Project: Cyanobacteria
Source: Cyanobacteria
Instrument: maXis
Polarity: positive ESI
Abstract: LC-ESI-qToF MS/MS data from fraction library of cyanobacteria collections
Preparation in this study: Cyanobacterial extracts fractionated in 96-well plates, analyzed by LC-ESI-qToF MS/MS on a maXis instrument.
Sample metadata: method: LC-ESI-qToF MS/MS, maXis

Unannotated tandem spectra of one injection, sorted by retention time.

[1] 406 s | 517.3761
++++ (60-100%)	515.318 517.372
++ (5-25%)	137.133 159.113 165.126 169.099 175.067 189.101 199.060 223.065 231.164 241.100 247.145 307.151 313.261 320.963 327.302 339.120 351.182 358.173 368.652 403.697 418.206 424.813 473.192 501.303 510.255 514.283

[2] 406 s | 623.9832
++++ (60-100%)	623.975
+++ (25-60%)	550.023 552.023 621.980
++ (5-25%)	156.077 166.015 179.064 183.996 185.079 203.089 221.095 235.056 255.052 255.237 265.189 313.273 331.282 344.030 407.107 441.327 442.323 495.145 514.049 551.022 553.029 554.016 588.000 589.992

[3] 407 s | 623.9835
++++ (60-100%)	623.982
+++ (25-60%)	621.982
++ (5-25%)	313.270 343.225 514.055 550.023 552.025 554.021 586.001 587.999
+ (0-5%)	183.995 185.992 203.091 307.162 314.275 344.036 370.013 429.056 441.321 483.241 515.049 516.049 551.029 587.011 590.000 620.407 621.375 622.443

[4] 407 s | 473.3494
++++ (60-100%)	473.345
++ (5-25%)	262.126 470.784
+ (0-5%)	121.101 125.056 133.061 149.061 155.027 166.056 169.045 189.013 245.150 257.075 266.088 301.178 305.151 325.663 335.190 371.207 396.131 397.221 424.014 435.223 464.256 465.818 468.261 471.354 471.385

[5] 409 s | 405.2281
++++ (60-100%)	405.225
++ (5-25%)	89.056 95.089 127.147 133.089 135.110 184.076 195.103 220.141 235.088 239.145 255.097 276.202 287.151 289.188 325.152 325.220 337.195 341.208 359.077 361.230 365.219 389.256 394.267
+ (0-5%)	109.100 236.098 305.169 403.389

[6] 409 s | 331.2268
++++ (60-100%)	331.222
++ (5-25%)	95.083 113.060 125.095 136.121 149.027 156.102 161.128 179.136 192.110 193.079 197.149 203.023 209.090 217.127 221.113 239.236 246.114 265.053 269.129 273.177 289.153 291.199 292.025 294.220 313.272 323.224 328.704

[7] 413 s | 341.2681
++++ (60-100%)	341.264
++ (5-25%)	107.082 123.047 193.054 208.098 235.086 235.108 237.118 253.112 263.206 280.211 339.198
+ (0-5%)	98.879 203.042 204.152 210.151 217.088 231.084 238.108 239.175 249.035 270.122 271.121 277.128 287.140 293.233 307.213 327.139

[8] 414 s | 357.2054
++++ (60-100%)	279.192
++ (5-25%)	109.108 148.071 151.037 163.152 165.006 168.173 190.098 191.061 220.930 231.100 251.110 280.193 281.192 287.080 312.268 318.304 319.242 336.201 337.728 340.360 345.211 355.287
+ (0-5%)	137.060 195.059 205.114 255.163 303.225

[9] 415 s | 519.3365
++++ (60-100%)	517.367 519.330
++ (5-25%)	135.073 187.113 189.046 205.163 235.246 264.128 265.189 269.178 275.128 279.189 327.209 349.975 353.121 376.189 382.216 388.204 398.173 407.111 417.234 417.709 433.184 452.829 487.219 516.315 516.825 517.322

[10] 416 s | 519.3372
++++ (60-100%)	517.371
+++ (25-60%)	519.331
++ (5-25%)	239.191 263.129 516.302
+ (0-5%)	109.100 162.135 174.092 219.138 222.952 277.212 289.158 295.013 325.242 341.305 365.191 385.183 419.241 438.981 443.366 459.277 473.184 493.150 498.238 515.024 516.839 517.254 517.445

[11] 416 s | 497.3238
++++ (60-100%)	497.320
++ (5-25%)	130.039 177.111 205.121 222.142 226.956 233.114 235.066 243.154 285.131 287.168 353.102 382.259 385.169 395.731 406.257 408.241 434.165 494.297 494.433 494.573 495.372 495.569
+ (0-5%)	303.191 343.216 393.217 407.309 453.121

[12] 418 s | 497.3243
++++ (60-100%)	497.319
++ (5-25%)	133.100 139.039 157.098 177.110 194.076 199.052 199.130 226.943 232.133 252.079 276.165 291.169 315.209 337.166 351.208 363.188 364.191 381.691 393.868 395.221 435.007 438.388 439.155 494.561 495.323 495.568
+ (0-5%)	327.204

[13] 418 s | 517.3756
++++ (60-100%)	517.368
++ (5-25%)	251.113 417.252 515.317
+ (0-5%)	132.105 135.078 159.040 189.120 199.113 225.073 243.079 255.122 264.982 265.167 289.246 313.142 325.160 343.072 348.038 351.089 385.174 435.302 457.206 468.562 477.207 507.270 514.402 515.419

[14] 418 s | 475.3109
++++ (60-100%)	473.343 475.305
++ (5-25%)	302.166 373.215 473.283
+ (0-5%)	168.107 177.108 179.147 211.199 250.168 276.155 315.271 324.690 343.232 351.201 352.198 355.158 373.713 381.197 382.216 384.234 395.129 398.265 429.355 433.190 450.219 456.209 473.015

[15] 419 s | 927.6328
++++ (60-100%)	927.619
++ (5-25%)	147.113 165.085 211.981 251.041 259.134 273.144 353.068 373.241 385.081 398.260 453.239 475.307 517.243 607.421 639.904 641.179 646.264 703.448 755.668 758.636 765.918 789.049 826.506 828.167 842.306 908.623 924.447

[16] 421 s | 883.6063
++++ (60-100%)	883.596
++ (5-25%)	121.098 129.957 227.090 257.193 263.151 328.095 353.371 355.222 357.194 419.024 434.164 468.920 477.253 511.965 587.314 601.225 638.551 639.376 659.441 700.427 732.195 748.327 769.398 839.529 864.458 866.191 879.374

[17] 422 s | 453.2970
++++ (60-100%)	453.291
++ (5-25%)	450.777 451.311
+ (0-5%)	167.084 177.110 212.953 232.986 241.976 262.219 282.138 299.270 307.033 315.216 328.189 336.191 338.238 341.198 351.195 352.713 393.169 405.250 413.194 415.179 426.243 427.748 434.310 438.388 450.281

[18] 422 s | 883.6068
++++ (60-100%)	883.594
++ (5-25%)	198.190 219.020 248.073 253.174 297.146 307.082 314.284 321.045 325.127 329.167 359.229 397.288 413.182 479.177 508.261 596.331 603.477 605.479 630.339 645.486 649.684 656.439 660.469 706.482 813.120 847.381 881.525

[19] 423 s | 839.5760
++++ (60-100%)	839.568
++ (5-25%)	497.300
+ (0-5%)	146.049 167.048 173.129 187.149 227.958 307.172 313.275 385.175 455.395 517.316 569.660 571.281 579.464 589.260 617.869 635.251 660.126 698.411 704.859 771.647 779.068 807.907 835.499 836.492 836.622 837.474

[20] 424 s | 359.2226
++++ (60-100%)	272.174
+++ (25-60%)	231.135 313.177 359.219
++ (5-25%)	206.126 232.137 271.167 273.176 279.192 289.178 357.244
+ (0-5%)	192.110 195.097 205.114 218.136 219.247 280.197 288.165 301.178 304.161 306.939 312.176 314.179 315.180 341.206 342.208 357.200 357.273

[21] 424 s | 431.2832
++++ (60-100%)	431.278
+++ (25-60%)	429.316
++ (5-25%)	226.948 313.276 329.190
+ (0-5%)	105.069 144.076 154.953 161.097 181.040 199.116 203.028 205.089 210.116 222.097 229.059 233.110 247.128 303.146 307.162 319.227 327.680 333.238 337.168 345.158 357.172 428.269 429.256

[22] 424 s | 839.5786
++++ (60-100%)	839.570
+ (0-5%)	203.156 237.164 269.116 279.190 287.155 314.285 347.136 363.170 389.209 401.293 427.340 507.221 511.425 521.312 523.732 524.234 537.039 569.280 574.006 677.011 701.503 745.640 749.226 819.877 835.485 836.477 837.501

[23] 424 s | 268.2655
++++ (60-100%)	184.203
+++ (25-60%)	185.210 249.042
++ (5-25%)	102.093 105.069 111.969 114.093 155.106 162.140 182.162 185.904 186.211 189.123 205.183 207.095 226.042 226.215 240.208 256.144 266.153

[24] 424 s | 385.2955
++++ (60-100%)	385.291
++ (5-25%)	235.145
+ (0-5%)	137.095 153.068 155.106 159.007 173.137 180.171 185.077 221.848 223.095 228.984 237.157 256.144 259.128 261.150 267.164 273.081 296.190 304.180 317.159 324.324 338.209 341.205 342.203 353.181 382.858 383.313

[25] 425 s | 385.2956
++++ (60-100%)	385.291
+ (0-5%)	143.088 145.110 153.097 198.000 201.042 201.123 205.123 215.139 216.134 217.122 217.150 258.156 263.119 270.093 282.164 289.212 290.130 295.197 313.271 319.008 337.700 343.839 355.743 359.203 360.172 383.167 383.210

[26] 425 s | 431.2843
++++ (60-100%)	431.278
+++ (25-60%)	429.315
++ (5-25%)	329.189 428.761
+ (0-5%)	133.087 145.107 152.114 162.013 181.016 182.006 187.985 220.067 226.949 263.199 310.155 330.189 331.119 344.171 351.248 356.194 363.139 365.221 376.841 387.223 410.750 428.236 428.266 429.258

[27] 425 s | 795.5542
++++ (60-100%)	163.109 166.053 205.123 211.124 285.156 311.158 374.253 385.299 388.255 399.250 405.651 422.049 539.121 539.195 589.361 625.605 647.246 791.372 793.219
+++ (25-60%)	109.108 133.084 179.029 275.963 385.069 416.672 430.130 613.349 616.432

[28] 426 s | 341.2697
++++ (60-100%)	119.081 139.001 157.095 230.985 251.145 276.175 305.256 325.208 326.298 327.201 327.712
+++ (25-60%)	105.069 112.994 133.056 165.044 169.104 170.960 177.130 202.087 211.026 212.065 221.113 224.911 242.936 258.247 271.164 297.276 327.104

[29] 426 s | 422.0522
++++ (60-100%)	384.072 386.070 422.048
+++ (25-60%)	419.276 420.053 420.276
++ (5-25%)	107.080 133.079 143.023 144.080 145.021 156.103 171.020 173.017 226.158 276.122 290.146 295.118 297.043 317.134 326.107 337.239 339.212 343.225 345.239 385.075 387.075 388.072

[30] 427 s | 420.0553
++++ (60-100%)	384.073 420.050
+++ (25-60%)	386.070
++ (5-25%)	171.019 385.075 387.075
+ (0-5%)	119.962 143.025 156.099 179.001 181.000 206.998 290.136 318.154 326.114 328.107 334.079 343.221 351.249 364.084 381.212 386.238 387.264 388.067 389.809 403.264 417.262 418.372

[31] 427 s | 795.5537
++++ (60-100%)	313.272 359.189 391.233 392.235 420.048
+++ (25-60%)	123.079 135.081 177.082 215.143 293.012 314.278 340.896 342.059 362.934 374.237 403.257 422.070 425.063 440.302 496.022 531.146 600.448 617.464 624.445 665.716 774.307 785.368 793.586

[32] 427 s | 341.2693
++++ (60-100%)	341.265
+ (0-5%)	99.049 106.087 141.024 153.124 162.972 163.081 175.072 186.137 188.799 190.106 196.047 199.139 210.107 214.218 215.131 225.097 227.173 236.128 241.189 261.153 271.168 273.147 281.192 288.174 298.918 318.173 339.197

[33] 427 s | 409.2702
++++ (60-100%)	409.265
+ (0-5%)	102.944 123.080 124.080 133.082 135.010 144.075 159.112 163.112 171.066 191.106 219.143 223.097 247.086 255.217 271.157 275.068 279.229 307.171 313.260 331.216 381.258 382.869 406.260 406.748 407.179 407.262 407.733

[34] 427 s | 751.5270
++++ (60-100%)	420.048
+++ (25-60%)	384.070 422.047
++ (5-25%)	149.090 152.111 171.022 289.137 326.118 334.082 341.194 341.231 359.215 364.160 385.075 386.073 387.078 388.055 397.291 420.135 421.049 423.049 424.040 426.037 438.035 440.858 533.212 738.055 749.509

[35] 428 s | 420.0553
++++ (60-100%)	384.073 420.050
+++ (25-60%)	386.070
++ (5-25%)	326.116 385.076 387.073 387.750 388.066
+ (0-5%)	156.101 171.018 173.017 181.059 206.996 208.996 265.155 290.157 294.093 327.120 328.114 341.202 348.100 353.195 362.086 381.184 387.251 395.237 395.745 418.346

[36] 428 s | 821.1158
++++ (60-100%)	384.071 386.070 420.048 422.047
+++ (25-60%)	388.065 421.051 423.052 424.041
++ (5-25%)	206.999 277.059 281.032 290.143 326.114 345.213 348.102 360.230 384.991 385.073 387.073 393.259 425.048 426.043 687.146 751.516 752.523 753.512 782.509 819.491

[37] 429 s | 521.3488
++++ (60-100%)	521.344
++ (5-25%)	119.087 121.068 125.095 132.096 142.073 155.069 156.102 163.079 197.157 199.133 243.134 259.114 271.147 297.255 325.723 330.174 358.191 381.177 382.881 396.181 422.049 438.346 440.064 455.339 460.022 518.343 518.403

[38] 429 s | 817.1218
++++ (60-100%)	420.050 422.046
+++ (25-60%)	384.073
++ (5-25%)	171.019 173.014 226.961 284.083 301.118 308.198 313.269 326.115 348.104 359.214 385.070 386.068 420.229 421.049 422.115 423.048 424.049 441.201 635.400 747.542 751.515 752.527
+ (0-5%)	123.080 377.038 496.338

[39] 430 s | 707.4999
++++ (60-100%)	707.491
+ (0-5%)	103.075 151.093 201.053 229.128 287.137 313.271 341.207 349.178 357.207 369.227 373.238 375.256 384.074 387.333 389.264 390.240 394.298 424.048 424.718 502.720 513.257 628.340 703.518 704.149 705.241 705.344 705.428

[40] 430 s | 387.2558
++++ (60-100%)	387.251
+++ (25-60%)	385.290
++ (5-25%)	165.162 193.087 257.106 271.165 273.189 343.221 385.178 385.230
+ (0-5%)	153.055 165.047 208.032 219.067 230.165 233.119 234.038 256.165 258.119 279.189 307.691 311.129 317.128 335.187 342.677 342.887 370.247 384.746

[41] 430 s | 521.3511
++++ (60-100%)	521.344
++ (5-25%)	136.992 187.121 198.148 213.046 215.087 241.236 248.147 265.176 267.104 277.221 279.189 314.280 319.161 350.674 351.137 380.151 400.189 421.991 435.222 439.789 444.237 461.312 475.202 501.208 518.243 519.333 519.431

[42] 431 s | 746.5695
++++ (60-100%)	349.178
+++ (25-60%)	147.079 151.035 156.109 173.016 177.112 216.171 233.110 262.241 268.955 273.071 289.154 328.112 328.159 341.204 347.265 363.196 383.184 384.073 419.117 420.053 422.042 428.212 542.874 579.333 587.057 625.365 639.339

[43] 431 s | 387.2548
++++ (60-100%)	387.249
++ (5-25%)	109.102 119.046 132.091 136.051 149.017 159.110 205.123 238.133 251.103 255.825 258.195 285.989 287.147 298.169 299.159 307.227 336.197 341.208 341.657 344.256 356.201 359.918 361.143 385.174 385.231 385.289 385.335

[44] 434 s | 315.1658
++++ (60-100%)	315.162
++ (5-25%)	105.069 107.082 115.976 128.981 131.087 133.029 163.089 163.146 167.034 185.044 187.154 203.027 209.084 210.055 237.071 237.215 250.117 255.234 257.185 275.197 276.198 277.214 289.161 294.704 295.176 303.125 313.277

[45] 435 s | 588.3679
++++ (60-100%)	588.362
+++ (25-60%)	315.162
++ (5-25%)	303.167 313.269 316.169 333.174 375.219 403.221
+ (0-5%)	135.115 242.130 258.116 261.147 273.138 309.216 334.171 335.160 357.190 390.254 409.342 425.295 428.237 438.259 475.280 570.372 585.307 585.379 586.335 586.375

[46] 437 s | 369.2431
++++ (60-100%)	369.238
++ (5-25%)	105.071 133.082 142.078 149.093 160.003 186.124 190.090 196.022 199.111 205.130 209.134 215.067 238.130 257.238 259.060 270.314 271.315 278.120 296.191 304.690 322.173 325.219 336.319 343.220 367.186 367.317
+ (0-5%)	251.145

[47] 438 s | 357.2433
++++ (60-100%)	357.239
++ (5-25%)	193.082 233.113 279.190 315.161 355.277
+ (0-5%)	119.083 145.101 157.058 163.084 192.110 208.110 229.080 232.143 233.152 234.116 259.144 273.142 298.221 313.181 315.194 316.199 325.716 333.175 334.882 339.190 341.207 355.234

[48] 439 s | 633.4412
++++ (60-100%)	633.433
++ (5-25%)	147.116 289.175 313.273 314.283 317.205 357.236 471.795 594.393 630.417
+ (0-5%)	132.985 140.064 167.048 199.164 203.051 207.141 225.199 269.904 337.258 380.863 417.250 442.063 492.258 498.895 535.223 630.794 631.349 631.468

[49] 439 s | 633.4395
++++ (60-100%)	633.437
+++ (25-60%)	313.272
++ (5-25%)	123.080 149.107 151.106 177.087 191.068 209.136 219.028 233.219 269.198 285.134 287.208 301.152 314.271 333.239 335.224 336.213 342.231 446.803 451.333 529.349 541.340 555.182 564.804 606.819 609.151 631.432

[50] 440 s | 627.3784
++++ (60-100%)	497.303 498.302
+++ (25-60%)	127.037 137.137 145.097 171.110 172.088 173.137 189.062 195.111 257.122 260.182 281.255 305.183 323.284 371.339 413.374 424.894 449.184 461.265 462.189 469.328 489.356 497.157 550.189 592.379 624.305 625.289

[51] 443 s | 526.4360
++++ (60-100%)	327.199
+++ (25-60%)	328.200 526.430
++ (5-25%)	89.060 95.022 129.062 133.084 173.098 177.106 178.119 197.988 231.109 249.152 265.176 298.184 310.074 319.232 321.109 328.242 344.038 349.187 371.178 411.185 445.290 459.203 492.265 509.405 517.754
